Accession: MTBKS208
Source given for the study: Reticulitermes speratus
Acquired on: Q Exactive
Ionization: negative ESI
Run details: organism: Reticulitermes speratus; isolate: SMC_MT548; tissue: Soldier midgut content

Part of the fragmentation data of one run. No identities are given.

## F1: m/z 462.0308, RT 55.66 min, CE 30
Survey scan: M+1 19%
82.113 14
261.890 47
303.936 37
306.013 16
337.141 17
345.982 45
356.385 16
388.031 100
406.040 45

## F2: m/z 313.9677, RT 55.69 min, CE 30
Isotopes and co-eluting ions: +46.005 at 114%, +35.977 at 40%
61.987 55
91.575 100
105.358 35
121.236 36
244.933 59
267.046 44

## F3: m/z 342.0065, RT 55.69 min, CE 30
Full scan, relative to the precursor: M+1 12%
76.018 11
102.947 68
103.918 15
136.908 26
138.905 18
146.937 91
166.068 13
166.909 16
174.956 13
181.896 31
183.912 100
184.919 14
185.804 12
190.927 33
196.875 13
207.063 20
223.058 43
225.000 14
225.959 15
239.053 31
251.053 45
252.056 14
267.047 60
268.050 14
295.044 79
296.002 12
296.046 35
299.959 13
313.054 85
314.056 33

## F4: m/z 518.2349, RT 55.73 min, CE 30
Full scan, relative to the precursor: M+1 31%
103.919 26
135.073 15
142.111 16
154.176 15
225.196 19
289.938 17
385.258 95
415.232 100
416.234 47
429.251 91
430.248 21
455.677 16
473.237 68
518.232 43

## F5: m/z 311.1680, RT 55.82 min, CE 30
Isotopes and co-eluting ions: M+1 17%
62.088 4
103.919 6
115.919 6
152.150 5
183.011 12
186.132 7
230.745 6
309.234 7
311.168 100

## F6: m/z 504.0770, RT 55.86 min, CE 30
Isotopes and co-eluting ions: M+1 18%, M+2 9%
102.947 23
146.937 74
190.928 28
261.890 49
303.935 33
315.292 20
345.983 74
388.027 40
411.060 26
412.061 32
430.077 100
448.086 38

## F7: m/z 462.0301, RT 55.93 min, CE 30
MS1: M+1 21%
261.891 45
265.232 15
303.937 31
327.406 16
345.984 53
369.015 18
388.030 100
406.039 55
448.085 21

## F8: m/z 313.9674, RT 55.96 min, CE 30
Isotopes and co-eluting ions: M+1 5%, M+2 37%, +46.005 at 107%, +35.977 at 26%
61.987 62
118.847 61
223.059 85
225.049 51
227.103 48
244.933 77
267.049 100

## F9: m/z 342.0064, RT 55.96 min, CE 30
73.026 10
102.947 48
103.918 16
136.908 30
138.905 28
146.937 100
146.959 10
150.915 14
166.909 26
181.898 23
183.912 63
190.927 24
207.063 30
208.149 12
208.838 13
223.058 40
224.060 12
225.959 15
239.053 19
251.053 63
252.056 20
267.048 50
268.049 14
295.043 96
296.046 22
313.053 94
314.055 33
336.104 12

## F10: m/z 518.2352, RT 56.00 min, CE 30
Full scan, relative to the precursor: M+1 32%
60.091 18
65.942 20
104.112 19
216.047 20
298.724 22
385.258 62
415.230 71
416.239 41
429.247 100
473.237 67
518.237 45

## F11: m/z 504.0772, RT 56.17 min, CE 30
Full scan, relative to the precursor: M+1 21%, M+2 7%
102.947 23
132.127 16
137.167 17
146.937 73
190.926 25
194.104 18
221.007 18
243.878 19
261.890 39
290.877 17
303.935 37
345.983 42
353.015 19
388.029 40
430.075 100
431.384 22
448.085 61
476.082 22

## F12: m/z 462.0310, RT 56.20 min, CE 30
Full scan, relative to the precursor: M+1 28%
50.973 9
55.036 9
63.063 9
70.888 11
91.890 10
202.960 12
241.864 22
261.890 29
303.939 30
315.355 14
334.935 15
345.983 38
388.029 100
406.040 39
434.032 16

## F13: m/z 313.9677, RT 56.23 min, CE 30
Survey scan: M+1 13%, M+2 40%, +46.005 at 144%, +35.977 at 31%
151.966 52
208.111 48
223.059 69
226.924 50
244.933 69
267.049 100

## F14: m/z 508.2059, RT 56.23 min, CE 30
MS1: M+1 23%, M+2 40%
69.902 15
98.952 14
115.130 19
193.151 16
256.081 18
272.843 20
403.786 19
419.220 100
420.222 23
425.963 18
450.200 24
463.207 34

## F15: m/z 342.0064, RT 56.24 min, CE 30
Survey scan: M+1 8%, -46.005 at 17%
102.947 45
103.919 21
136.908 25
138.905 15
146.937 98
151.066 10
166.909 24
181.896 29
183.912 80
190.928 23
207.063 28
223.057 34
239.052 21
251.053 54
252.053 19
267.047 51
292.736 10
295.043 71
296.002 10
296.046 24
313.053 100
314.016 12
314.054 28
315.052 11

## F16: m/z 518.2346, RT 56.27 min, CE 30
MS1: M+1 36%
80.014 12
247.851 20
291.907 14
385.258 74
415.232 100
416.233 27
429.246 41
430.255 18
473.233 28

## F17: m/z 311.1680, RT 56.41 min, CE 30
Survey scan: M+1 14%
53.961 5
55.991 5
115.920 10
171.135 5
183.010 7
272.188 7
311.168 100

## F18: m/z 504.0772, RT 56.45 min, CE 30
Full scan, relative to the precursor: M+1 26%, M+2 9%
102.947 28
115.068 15
146.937 53
244.851 15
261.891 21
303.937 34
306.906 18
345.983 33
388.030 44
430.075 100
448.087 42

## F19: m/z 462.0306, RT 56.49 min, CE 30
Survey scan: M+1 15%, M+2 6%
183.913 14
241.863 18
261.890 38
303.937 35
345.982 54
388.031 100
389.030 18
406.040 44
448.085 20

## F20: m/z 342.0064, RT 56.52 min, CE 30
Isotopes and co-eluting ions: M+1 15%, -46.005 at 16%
61.984 10
63.971 11
102.947 55
103.919 22
136.908 32
138.905 17
146.937 92
166.909 28
174.954 13
181.896 37
183.912 94
190.926 28
207.062 25
223.058 36
225.960 18
239.053 18
251.053 63
252.055 16
267.046 64
295.043 75
296.044 21
313.053 100
314.013 16
314.056 33

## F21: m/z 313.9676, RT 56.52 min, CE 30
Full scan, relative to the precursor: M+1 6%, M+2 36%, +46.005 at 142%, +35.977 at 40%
55.062 59
56.040 51
61.987 100
127.086 60
205.177 79
223.057 91
244.935 80
245.798 63
267.050 83

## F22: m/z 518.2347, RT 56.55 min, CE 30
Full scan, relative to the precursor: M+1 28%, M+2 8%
178.876 27
385.255 54
415.230 100
416.232 34
429.249 69
456.098 32
473.235 71
518.234 43

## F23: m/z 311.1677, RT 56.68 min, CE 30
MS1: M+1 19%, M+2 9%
69.091 6
103.919 9
305.716 8
311.168 100

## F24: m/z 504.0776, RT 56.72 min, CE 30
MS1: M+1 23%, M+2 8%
103.919 20
109.079 18
146.937 81
203.952 19
261.890 32
303.936 27
345.983 71
388.030 57
430.077 100
447.893 21
448.086 78
481.384 22
483.303 22
484.797 20

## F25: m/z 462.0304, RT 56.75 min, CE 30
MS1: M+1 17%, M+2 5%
81.956 17
88.976 14
102.139 14
261.889 49
303.937 43
340.375 15
345.983 42
363.081 17
388.030 100
389.031 21
406.039 45
448.084 20

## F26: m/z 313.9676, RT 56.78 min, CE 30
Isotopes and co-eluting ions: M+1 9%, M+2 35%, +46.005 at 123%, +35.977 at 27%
58.074 34
61.987 41
62.060 36
126.903 52
244.934 65
267.048 100

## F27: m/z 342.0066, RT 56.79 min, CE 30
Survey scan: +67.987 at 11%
70.931 11
91.077 10
102.947 63
103.918 26
136.909 26
138.905 31
146.937 93
166.909 31
180.899 17
181.897 24
183.911 78
190.927 24
207.064 19
223.058 38
225.001 16
239.052 22
248.173 11
251.053 79
252.054 17
267.049 61
268.049 19
295.043 80
296.045 31
308.265 12
313.053 100
314.016 17
314.055 35

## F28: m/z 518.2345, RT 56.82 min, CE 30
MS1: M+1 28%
50.946 13
52.083 14
114.140 18
196.803 16
385.258 54
386.258 19
415.233 100
429.246 58
434.480 19
473.236 39
518.235 25

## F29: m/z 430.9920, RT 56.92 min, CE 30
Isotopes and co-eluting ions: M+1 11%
63.023 54
67.897 46
103.919 72
110.055 58
115.919 61
163.096 48
168.176 49
230.985 100
262.799 62

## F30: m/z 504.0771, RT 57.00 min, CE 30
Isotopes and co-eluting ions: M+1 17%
71.929 14
74.875 14
77.063 13
103.919 15
127.952 15
146.937 71
173.825 14
190.928 27
191.831 13
196.147 16
261.890 19
345.983 44
388.031 42
430.076 100
431.076 16
448.086 62
448.144 16

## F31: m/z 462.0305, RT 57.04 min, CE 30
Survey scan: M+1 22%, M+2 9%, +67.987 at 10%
125.871 16
193.830 15
241.864 19
243.880 18
261.890 64
303.937 55
326.965 18
345.983 42
388.031 100
389.031 17
406.041 33

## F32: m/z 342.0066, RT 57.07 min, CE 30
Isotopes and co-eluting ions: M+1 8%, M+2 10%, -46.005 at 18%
66.945 10
102.947 67
103.919 23
136.908 28
146.937 100
152.893 12
178.038 12
181.010 16
181.896 34
183.912 84
184.920 17
190.927 15
207.063 21
223.058 34
224.059 14
224.999 13
225.959 15
239.052 37
251.053 73
252.052 15
267.047 58
295.042 76
296.042 21
313.054 87
314.053 22

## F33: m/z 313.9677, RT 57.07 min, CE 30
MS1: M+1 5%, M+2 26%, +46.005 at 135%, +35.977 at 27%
61.987 42
96.952 43
223.057 48
244.932 69
267.048 100

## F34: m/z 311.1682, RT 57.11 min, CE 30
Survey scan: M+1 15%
55.082 5
103.919 8
115.919 6
183.011 8
204.988 7
311.168 100

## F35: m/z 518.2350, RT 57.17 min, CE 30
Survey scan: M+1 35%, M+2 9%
103.918 29
196.005 28
264.151 27
385.257 57
415.232 100
429.245 81
473.236 73
518.234 63

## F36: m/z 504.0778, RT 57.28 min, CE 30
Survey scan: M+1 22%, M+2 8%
72.937 15
129.000 15
146.937 44
163.890 13
190.928 18
261.891 31
303.937 26
312.986 23
345.983 45
353.019 17
388.030 35
389.036 15
411.060 23
430.074 100
431.074 29
448.087 43

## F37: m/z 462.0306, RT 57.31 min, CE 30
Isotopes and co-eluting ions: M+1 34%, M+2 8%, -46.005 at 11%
141.049 11
176.159 11
261.890 33
295.180 14
303.940 19
310.969 11
326.965 12
345.982 45
346.988 12
388.030 100
406.039 47
430.076 12

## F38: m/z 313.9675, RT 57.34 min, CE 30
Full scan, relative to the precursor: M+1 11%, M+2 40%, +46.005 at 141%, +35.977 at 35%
53.944 29
60.015 37
61.987 83
62.023 30
226.923 51
231.269 38
234.228 42
240.757 36
244.933 100
267.049 63
281.980 38

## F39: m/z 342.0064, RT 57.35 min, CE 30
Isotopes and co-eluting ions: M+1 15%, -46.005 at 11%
64.998 9
77.041 10
102.947 51
103.918 25
136.908 35
146.937 100
166.909 14
173.857 11
181.896 21
183.912 84
190.927 31
207.062 25
223.058 36
223.077 12
225.957 19
239.053 25
251.053 63
267.048 71
295.043 87
296.045 32
313.054 82
314.012 17
314.056 39
333.700 13

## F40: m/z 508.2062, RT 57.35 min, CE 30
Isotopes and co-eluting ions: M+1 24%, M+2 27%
63.045 22
419.218 100
420.222 29
440.927 28
441.461 26
463.205 39
